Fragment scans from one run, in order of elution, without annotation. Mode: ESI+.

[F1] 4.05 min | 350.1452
strong (>30%): 91.058 98.058 100.070 101.023 110.074 288.105 308.093 315.225 329.311 348.173 350.147
medium (5-30%): 109.073 111.044 113.029 294.141 306.038 313.169 330.115

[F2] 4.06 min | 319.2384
strong (>30%): 100.070 103.058 107.039 123.082 125.079 130.060 131.094 138.975 144.053 158.112 266.112 274.874 279.040 283.108 300.142 303.127 304.999 317.108

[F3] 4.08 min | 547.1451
strong (>30%): 269.085 296.080 298.107 299.111 300.119 301.054 301.149 313.056 319.048
medium (5-30%): 107.037 114.037 303.066 337.049 343.094 345.055 348.043 429.224 436.111

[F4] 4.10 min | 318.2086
strong (>30%): 100.070 102.089 130.066 158.061 263.132 289.080 300.138
medium (5-30%): 103.071 107.076 113.026 142.028 156.099 253.060 275.087 277.102 292.180 301.081 302.165

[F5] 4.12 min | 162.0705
strong (>30%): 105.068 120.049
medium (5-30%): 93.034 103.016 103.076 121.017 122.098 135.906 162.071
weak (<5%): 119.970

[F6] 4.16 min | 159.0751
strong (>30%): 130.061
medium (5-30%): 97.060 97.956 98.061 101.053 102.049 103.054 112.009 113.021 120.059 129.055
weak (<5%): 112.930

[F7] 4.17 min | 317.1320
strong (>30%): 97.019 103.052 105.037 106.058 118.060 126.064 130.066 133.050 138.040 155.118 158.043 159.072 268.080 297.154 298.193 301.132 315.252 317.136

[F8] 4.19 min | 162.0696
strong (>30%): 120.058
medium (5-30%): 93.041 103.045 105.063 106.045 118.036 121.056 122.049
weak (<5%): 117.035 136.062

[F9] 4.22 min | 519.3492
strong (>30%): 519.346
medium (5-30%): 102.088 319.232 401.240
weak (<5%): 100.030 110.072 269.098 273.108 275.085 305.074 320.231 351.035 402.230 404.096 407.119 472.136 473.304 502.133

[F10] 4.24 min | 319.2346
strong (>30%): 105.064 109.091 110.031 114.018 128.061 156.060 250.133 257.731 260.155 271.109 277.129 285.028 300.114 301.091 302.098 303.108 314.166 317.118

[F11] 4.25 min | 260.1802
strong (>30%): 100.031 102.088
medium (5-30%): 103.079 109.074
weak (<5%): 84.080 91.046 93.040 94.068 96.040 106.092 108.077 118.068 119.112 120.091 123.129 137.076 146.063 165.097

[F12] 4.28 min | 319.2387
strong (>30%): 126.033 130.063 277.123 278.116 299.159 303.103 317.132
medium (5-30%): 91.041 95.007 103.045 113.014 115.050 118.064 135.129 136.063 158.054 275.105 300.130

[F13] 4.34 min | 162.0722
strong (>30%): 120.055
medium (5-30%): 93.039 105.059 121.059
weak (<5%): 92.026 103.026 119.060 144.058

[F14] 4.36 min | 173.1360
strong (>30%): 107.082 112.079 113.076 117.047 126.039 128.050 130.063
medium (5-30%): 83.984 97.065 102.088 103.077 111.039 111.981 115.039 132.057 144.075 158.052
weak (<5%): 129.949

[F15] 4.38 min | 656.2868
strong (>30%): 656.279
medium (5-30%): 277.119 378.065 424.130 454.155 455.147 541.153 556.231
weak (<5%): 136.082 283.106 306.011 314.093 321.104 324.060 356.064 456.176 465.149 654.281

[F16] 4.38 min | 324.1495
strong (>30%): 324.146
medium (5-30%): 93.043 95.050 103.053 105.075 108.057 110.075 111.062 122.069 130.059 140.064 262.039 266.140 277.110 283.070 287.068 296.158 307.117

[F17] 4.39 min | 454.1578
strong (>30%): 113.101 173.135 277.136 278.115 285.133 321.152 337.059 368.076 424.167 425.161
medium (5-30%): 101.963 112.061 123.078 130.029 266.080 275.185 412.264 413.119

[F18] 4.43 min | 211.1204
strong (>30%): 97.071 107.069 109.070 113.092 114.049 114.120 115.057 121.070 122.087 123.087 128.047 135.087
medium (5-30%): 94.063 98.054 100.065 111.054 139.132 142.059

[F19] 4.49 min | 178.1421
strong (>30%): 91.046 93.047 94.057 103.047 105.048 106.030 108.100 109.065 110.089 111.087 120.048 123.101 130.058 132.074 136.995 138.057 162.048 178.143

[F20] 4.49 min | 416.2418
strong (>30%): 416.240
medium (5-30%): 110.056
weak (<5%): 100.076 122.070 277.098 284.055 287.995 292.163 298.066 300.061 300.147 308.039 309.034 319.100 377.079 398.218 399.211 414.057

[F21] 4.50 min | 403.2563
strong (>30%): 403.254
medium (5-30%): 100.030 118.074 301.129 303.237 401.164
weak (<5%): 101.041 107.112 108.058 110.096 112.035 112.091 116.082 119.105 341.152 383.164 385.336 401.351

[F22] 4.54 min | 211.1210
strong (>30%): 97.032 98.052 114.071 115.050
medium (5-30%): 94.063 95.074 96.037 105.069 110.096 111.041 113.097 117.062 124.067 127.040 133.068 140.052 143.059 162.005

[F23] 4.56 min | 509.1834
strong (>30%): 285.131 509.183
medium (5-30%): 93.044 107.073 110.065 120.077 123.085 255.082 268.104 269.058 277.150 282.033 283.069 286.145 300.064 410.223 451.122 464.139

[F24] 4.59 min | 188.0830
strong (>30%): 97.006 99.022 106.063 107.069 138.036 139.045 140.051 170.064
medium (5-30%): 94.061 98.010 100.020 112.021 115.046 124.020 126.035 141.049 145.065
weak (<5%): 152.057

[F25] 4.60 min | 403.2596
strong (>30%): 401.180
medium (5-30%): 96.049 98.055 108.091 113.955 118.062 130.061 174.969 269.030 269.990 277.106 283.118 286.126 287.049 297.115 324.200 356.211 365.092

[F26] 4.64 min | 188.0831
strong (>30%): 97.005 99.021 106.062 107.071 138.038 139.043 140.051 170.065
medium (5-30%): 94.059 98.011 100.024 108.076 111.027 112.023 113.028 141.043 152.051 172.059

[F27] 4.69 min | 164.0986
strong (>30%): 105.062 120.044 132.088
medium (5-30%): 110.050 112.038 118.030 149.070

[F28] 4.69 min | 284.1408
strong (>30%): 103.053 110.068 123.078 265.052
medium (5-30%): 91.051 93.036 95.054 104.049 109.079 120.074 122.065 124.084 130.061 132.054 257.142 267.126 268.102 269.108

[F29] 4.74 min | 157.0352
strong (>30%): 94.035
medium (5-30%): 86.047 97.006 103.043 108.046 110.067 123.995 125.011 125.998 140.025 141.027 142.013
weak (<5%): 98.885 106.061

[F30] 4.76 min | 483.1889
strong (>30%): 326.029 412.147 413.145 438.153 439.173
medium (5-30%): 271.034 324.050 328.115 341.103 346.117 356.062 385.141 394.117 395.122 426.129 435.149 436.158 440.148

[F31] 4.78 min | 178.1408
strong (>30%): 106.059 108.077 109.076 121.074 135.089
medium (5-30%): 93.050 97.069 103.050 107.068 110.078 118.062 119.062 120.064 122.083 123.086 133.074 134.073 137.104

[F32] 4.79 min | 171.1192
strong (>30%): 98.090
medium (5-30%): 96.078 98.029 99.093 100.070 106.067 107.051 109.118 110.071 111.038 112.102 113.044 115.046 123.078 126.090 144.117 171.121
weak (<5%): 94.058

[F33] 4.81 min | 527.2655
strong (>30%): 395.219 396.223
medium (5-30%): 122.071 298.110 397.233
weak (<5%): 249.127 256.139 279.149 301.059 313.080 314.107 335.110 349.054 369.151 377.205 439.166 477.161 507.448

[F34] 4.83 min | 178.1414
strong (>30%): 93.052 106.061 108.075 109.074 121.071 122.075 135.093
medium (5-30%): 94.059 95.053 97.070 104.051 105.064 107.064 110.079 123.090 133.076 134.087 137.108

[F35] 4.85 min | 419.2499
strong (>30%): 102.086 301.135 319.237
medium (5-30%): 100.031 100.079 107.046 125.063 201.131 278.104 288.112 291.241 308.038 328.189 338.065 378.067 393.124 400.113 417.209

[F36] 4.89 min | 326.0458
strong (>30%): 94.035 107.049 308.025 324.146
medium (5-30%): 110.063 111.069 116.044 122.067 125.003 130.064 132.078 140.025 157.029 260.041 262.058 273.086 279.033 296.020

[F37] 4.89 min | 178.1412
strong (>30%): 97.069 106.061 107.064 108.078 109.072 121.073 122.078 135.090 178.137
medium (5-30%): 93.049 94.051 105.058 119.065 120.073 123.088 133.073 134.079 149.109

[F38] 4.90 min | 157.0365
strong (>30%): 94.036 97.006
medium (5-30%): 95.043 103.049 125.011 140.025 142.023
weak (<5%): 98.009 98.996 107.047 125.996 126.994 130.067

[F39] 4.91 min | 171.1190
strong (>30%): 98.091 107.048
medium (5-30%): 96.070 99.090 100.079 101.096 102.045 108.068 112.083 126.078 127.115 143.106
weak (<5%): 72.890 95.958 128.038

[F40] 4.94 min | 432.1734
strong (>30%): 123.077 302.105 432.171
medium (5-30%): 285.074 303.117 304.097 312.078 414.161
weak (<5%): 95.058 108.074 173.139 260.133 281.960 289.228 315.223 342.085 381.147 430.173

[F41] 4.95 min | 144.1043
strong (>30%): 112.014 113.028 126.035
medium (5-30%): 84.067 97.006 102.034 112.961 134.055

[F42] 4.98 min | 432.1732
strong (>30%): 123.077 302.109 432.172
medium (5-30%): 285.087 303.100 304.100 312.091 414.157 415.179
weak (<5%): 94.053 98.058 112.086 294.017 300.044 358.101 413.195 416.190 430.144

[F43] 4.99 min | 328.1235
strong (>30%): 328.121
medium (5-30%): 91.052 96.051 100.074 102.088 107.041 118.059 123.082 129.046 130.060 159.060 250.123 262.079 279.142 281.011 308.021 312.085 326.137

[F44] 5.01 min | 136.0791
strong (>30%): 91.049
medium (5-30%): 120.041
weak (<5%): 62.996 92.008

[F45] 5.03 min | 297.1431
strong (>30%): 297.139
medium (5-30%): 110.067 122.067 123.077 269.134 270.155
weak (<5%): 100.069 104.959 106.084 107.056 124.086 127.061 140.018 140.987 149.087 278.097 281.124 295.118

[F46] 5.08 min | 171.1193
strong (>30%): 97.058 98.088
medium (5-30%): 87.051 99.090 101.052 102.040 104.047 108.058 114.085 115.078 118.058 123.079 126.090 127.051 130.063 132.070 155.055 156.070

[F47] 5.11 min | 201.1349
strong (>30%): 94.990 96.015 100.078 103.048 107.043 110.102 114.086 115.053 118.051 121.062 127.050 130.061 132.952 144.090 155.059 160.040 173.131 199.076

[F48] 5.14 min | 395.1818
strong (>30%): 263.137
medium (5-30%): 147.087 264.141 265.118
weak (<5%): 91.044 110.062 120.085 123.081 280.150 286.113 346.067 352.140 365.210 368.080 376.115 379.132 393.323

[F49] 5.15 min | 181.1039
strong (>30%): 94.058 121.065
medium (5-30%): 91.052 92.047 93.057 95.042 96.034 103.036 104.043 106.060 107.053 109.099 110.079 122.064 131.072 134.056 138.049 163.085

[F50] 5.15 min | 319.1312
strong (>30%): 301.116
medium (5-30%): 96.033 103.045 107.086 115.054 127.046 146.062 265.095 266.092 273.129 274.114 276.132 283.113 299.119 300.088 302.124 303.121 317.121

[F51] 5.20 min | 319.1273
strong (>30%): 301.110 319.129
medium (5-30%): 182.082 283.102 299.109 300.103 302.117
weak (<5%): 115.052 117.049 130.065 158.056 261.117 266.096 272.133 278.138 282.070 284.105 317.099

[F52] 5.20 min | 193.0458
strong (>30%): 85.002 91.043 98.056 101.038 111.027 120.064 129.033 131.064 134.073
medium (5-30%): 93.049 98.000 104.046 106.071 107.038 109.084 123.044 133.050 151.985

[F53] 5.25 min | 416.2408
strong (>30%): 416.240
medium (5-30%): 107.051 108.046 113.067 154.089 272.086 283.136 286.138 303.112 315.116 342.167 397.154 398.235 399.165 400.133 414.197
weak (<5%): 147.102 313.115

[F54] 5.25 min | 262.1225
strong (>30%): 91.048 103.050
medium (5-30%): 100.068 104.048 107.047 120.080 130.061 131.063 245.088 260.141
weak (<5%): 97.062 99.048 109.092 134.058 136.075 156.081 197.122 198.144

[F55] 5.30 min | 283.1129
strong (>30%): 110.070 267.119 283.117
medium (5-30%): 94.058 96.050 102.033 106.057 122.098 122.993 123.066 132.066 136.082 138.101 160.043 173.099 265.127 268.065 281.101

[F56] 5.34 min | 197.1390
strong (>30%): 107.080 122.051 135.087
medium (5-30%): 92.047 95.040 96.052 97.065 103.045 106.061 111.106 113.104 115.063 117.079 124.024 126.136 129.065 136.068 139.074

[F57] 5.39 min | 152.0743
strong (>30%): 95.059 107.063 108.052 110.081 123.086 124.093 134.059
medium (5-30%): 94.059 106.065 107.897 108.997 111.049 120.065 121.076 135.014 138.073 152.073
weak (<5%): 122.991

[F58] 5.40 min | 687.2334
strong (>30%): 687.227
medium (5-30%): 333.066 575.146 576.163
weak (<5%): 269.042 299.073 315.049 323.029 345.060 356.052 357.034 388.066 404.032 428.048 429.051 430.105 577.155 669.212

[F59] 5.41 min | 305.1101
strong (>30%): 277.110 305.108
medium (5-30%): 110.068 122.069 123.077 261.114 278.113
weak (<5%): 94.057 96.089 97.001 111.023 124.082 260.092 262.099 279.118 286.142 287.134 289.102

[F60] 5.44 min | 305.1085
strong (>30%): 277.108 305.107
medium (5-30%): 123.075 278.117
weak (<5%): 94.059 97.007 104.053 107.063 108.055 110.062 122.070 260.088 261.118 262.139 279.103 287.110 288.100 289.152

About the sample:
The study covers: Salinispora, Pseudomonas stutzeri, Pseudomonas plecoglossicida, Bacillus velezensis
Acquired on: micrOTOF-Q II
Preparation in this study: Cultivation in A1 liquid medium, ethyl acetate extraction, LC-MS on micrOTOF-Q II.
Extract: ethyl acetate
Material: culture extract
Medium: A1 liquid medium
Project: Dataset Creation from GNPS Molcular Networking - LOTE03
